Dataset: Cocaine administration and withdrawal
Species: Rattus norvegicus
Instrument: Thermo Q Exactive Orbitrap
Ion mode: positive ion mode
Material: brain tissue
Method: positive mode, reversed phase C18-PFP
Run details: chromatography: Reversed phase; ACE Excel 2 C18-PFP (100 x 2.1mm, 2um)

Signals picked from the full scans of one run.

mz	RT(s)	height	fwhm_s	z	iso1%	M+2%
738.3	218	3.6e4	5	-	-	-
836.1	218	3.2e4	7	-	-	-
176.1	218	3.0e4	12	-	-	-
914.8	218	2.9e4	3	-	-	-
980.1	218	2.8e4	4	-	-	-
641.2	218	2.8e4	5	-	-	-
834.7	218	6.9e4	3	-	-	-
730.5	218	4.9e4	1	-	-	-
345.2	218	3.8e4	3	-	-	-
121.1	218	3.5e4	9	-	-	-
798.0	218	2.9e4	4	-	-	-
749.0	218	2.7e4	2	-	-	-
403.6	219	5.9e4	3	-	-	-
924.2	219	4.2e4	3	-	-	-
905.5	219	2.9e4	5	-	-	-
402.0	219	8.6e4	4	-	-	-
392.7	219	8.3e4	2	-	-	-
384.3	219	6.0e4	2	1	18	-
835.1	219	5.7e4	2	-	-	-
460.4	219	4.3e4	2	-	-	-
784.5	219	4.0e4	3	1	51	-
805.9	219	3.7e4	4	-	-	-
935.8	219	3.7e4	2	1	55	-
949.9	219	3.3e4	3	-	-	-
220.1	219	6.6e4	3	-	-	-
940.2	219	3.9e4	2	1	40	-
806.2	219	2.9e4	4	-	-	-
909.4	220	4.9e4	2	-	-	-
905.9	220	2.8e4	4	-	-	-
540.4	220	4.7e4	4	1	36	-
315.6	221	5.1e4	3	-	-	-
291.9	221	2.9e4	4	-	-	-
793.7	221	2.7e4	6	-	-	-
395.7	221	5.6e4	4	-	-	-
190.1	221	4.2e4	4	-	-	-
407.3	221	4.1e4	4	-	-	-
393.5	221	3.5e4	4	-	-	-
479.0	221	3.4e4	2	-	-	-
396.7	221	3.2e4	2	-	-	-
475.5	221	3.2e4	3	-	-	-
317.7	221	3.0e4	5	-	-	-
364.3	221	3.0e4	3	-	-	-
312.1	221	2.8e4	9	-	-	-
410.1	221	2.8e4	2	-	-	-
429.9	222	1.1e5	2	-	-	-
476.2	222	1.1e5	2	-	-	-
395.2	222	1.0e5	3	-	-	-
415.6	222	8.3e4	2	-	-	-
901.3	222	8.0e4	5	-	-	-
400.0	222	7.6e4	2	-	-	-
477.0	222	7.1e4	2	-	-	-
359.2	222	7.1e4	2	-	-	-
394.1	222	6.7e4	3	-	-	-
430.9	222	5.8e4	2	-	-	-
290.0	222	5.3e4	4	-	-	-
321.1	222	5.0e4	2	-	-	-
363.2	222	4.6e4	3	-	-	-
409.1	222	4.4e4	2	-	-	-
399.1	222	3.8e4	2	-	-	-
432.1	222	3.3e4	3	-	-	-
373.1	222	3.3e4	3	-	-	-
313.8	222	3.1e4	4	-	-	-
411.1	222	3.1e4	2	-	-	-
403.1	222	3.0e4	3	-	-	-
550.8	222	2.9e4	2	-	-	-
490.2	222	2.8e4	2	-	-	-
166.2	222	1.1e5	4	-	-	-
312.7	222	8.6e4	4	-	-	-
361.2	222	6.8e4	3	-	-	-
407.0	222	5.0e4	4	-	-	-
416.3	222	3.4e4	4	1	37	-
297.1	222	3.3e4	4	-	-	-
315.1	222	3.3e4	6	-	-	-
563.1	222	3.0e4	3	-	-	-
414.7	222	8.5e4	2	-	-	-
406.3	222	6.8e4	3	-	-	-
828.4	222	5.7e4	2	-	-	-
345.2	222	5.4e4	3	-	-	-
360.2	222	4.8e4	4	-	-	-
276.2	222	3.8e4	2	-	-	-
346.2	222	3.2e4	4	-	-	-
916.4	223	1.2e5	2	1	42	13
378.0	223	9.9e4	2	1	35	-
377.0	223	7.4e4	2	-	-	-
425.8	223	7.1e4	2	1	26	-
954.2	223	2.8e4	5	1	65	-
330.0	223	2.8e4	13	-	-	-
562.4	223	5.1e4	4	-	-	-
185.2	224	9.6e4	5	-	-	-
376.1	224	5.0e4	4	-	-	-
375.1	224	3.7e4	3	-	-	-
871.6	224	3.5e4	3	-	-	-
710.6	224	7.8e4	3	-	-	-
749.5	224	6.4e4	2	-	-	-
852.4	224	1.1e5	4	-	-	-
874.2	224	8.5e4	3	-	-	-
853.1	224	4.4e4	4	1	60	-
250.0	224	3.2e4	3	-	-	-
208.6	225	3.2e4	4	-	-	-
313.1	225	4.9e4	3	-	-	-
584.5	225	4.7e4	5	-	-	-
438.2	225	4.0e4	2	-	-	-
504.4	225	4.0e4	2	1	39	-
447.9	226	4.9e4	2	-	-	-
904.4	226	3.4e4	5	-	-	-
429.1	226	3.4e4	3	-	-	-
893.4	226	3.2e4	4	-	-	-
941.1	226	2.9e4	3	1	63	-
436.9	226	7.9e4	2	-	-	-
849.5	226	7.8e4	3	1	29	29
428.3	226	5.2e4	2	-	-	-
887.5	226	3.6e4	3	-	-	-
216.0	226	3.0e4	5	-	-	-
884.1	226	5.3e4	4	-	-	-
897.8	226	5.2e4	2	1	91	-
271.9	226	5.1e4	2	-	-	-
894.0	226	4.0e4	4	1	60	-
890.1	226	2.9e4	5	1	89	-
265.1	226	2.7e4	2	-	-	-
165.1	227	8.0e4	3	-	-	-
899.5	227	7.5e4	2	1	68	-
193.2	227	5.8e4	4	-	-	-
230.1	227	5.0e4	4	-	-	-
883.3	227	4.8e4	6	-	-	-
340.3	227	4.5e4	2	-	-	-
259.9	227	3.0e4	2	-	-	-
871.4	227	3.0e4	3	-	-	-
883.0	227	3.5e4	5	-	-	-
888.4	227	3.1e4	4	1	78	-
363.1	227	2.9e4	2	-	-	-
229.1	227	2.8e4	3	-	-	-
228.1	228	5.5e4	3	-	-	-
606.5	228	4.6e4	4	1	30	-
863.0	228	4.1e4	3	-	-	-
865.6	228	3.4e4	4	-	-	-
871.9	228	5.3e4	2	-	-	-
876.0	228	5.0e4	3	1	47	-
875.2	228	4.9e4	3	-	-	-
460.3	228	4.7e4	2	1	30	25
858.7	229	1.0e5	3	-	-	-
952.7	229	8.3e4	3	1	31	-
779.7	229	8.2e4	3	-	-	-
468.0	229	7.5e4	3	-	-	-
872.5	229	7.1e4	4	1	58	-
714.8	229	6.3e4	5	-	-	-
868.9	229	5.5e4	3	-	-	-
351.0	229	4.8e4	3	-	-	-
873.9	229	4.7e4	2	-	-	-
886.5	229	4.6e4	2	-	-	-
930.0	229	4.2e4	2	-	-	-
470.0	229	4.2e4	3	-	-	-
316.2	229	4.0e4	5	-	-	-
964.2	229	3.7e4	2	-	-	-
957.2	229	3.2e4	6	-	-	-
458.8	229	9.4e4	3	-	-	-
857.5	229	8.5e4	3	-	-	-
317.2	229	5.8e4	5	-	-	-
864.7	229	5.5e4	2	-	-	-
450.4	229	5.2e4	2	-	-	-
819.4	229	3.6e4	3	-	-	-
890.9	229	3.5e4	2	-	-	-
945.9	229	3.4e4	2	-	-	-
808.4	229	2.7e4	3	-	-	-
189.1	229	3.6e4	3	-	-	-
206.1	230	6.5e4	3	-	-	-
333.2	230	6.2e4	3	-	-	-
716.5	230	3.0e4	3	1	55	-
725.0	230	6.0e4	3	-	-	-
157.2	230	3.5e4	3	-	-	-
326.3	230	3.1e4	3	-	-	-
966.5	230	2.9e4	4	-	-	-
334.2	231	1.1e5	2	-	-	-
352.1	231	1.1e5	2	1	21	18
402.1	231	7.9e4	2	-	-	-
628.3	231	6.4e4	3	1	64	-
412.2	231	4.4e4	2	-	-	-
403.2	231	4.2e4	3	-	-	-
405.1	231	3.7e4	3	-	-	-
548.4	231	3.1e4	2	-	-	-
623.1	231	3.0e4	3	-	-	-
406.1	231	3.0e4	3	-	-	-
625.9	231	1.1e5	2	-	-	-
627.0	231	8.0e4	2	-	-	-
625.0	231	7.4e4	2	-	-	-
401.1	231	7.3e4	3	-	-	-
325.3	231	6.3e4	2	-	-	-
633.0	231	5.1e4	2	-	-	-
656.0	231	4.5e4	3	-	-	-
650.4	231	4.3e4	5	1	59	-
391.1	231	4.0e4	3	-	-	-
925.6	231	3.9e4	2	1	56	-
657.1	231	3.6e4	5	1	52	-
624.0	231	3.5e4	2	-	-	-
635.9	231	3.4e4	3	-	-	-
631.8	231	3.4e4	4	-	-	-
496.3	231	3.2e4	3	-	-	-
920.3	231	3.2e4	2	-	-	-
483.5	231	2.9e4	3	-	-	-
922.2	231	2.8e4	5	-	-	-
324.3	231	1.1e5	3	-	-	-
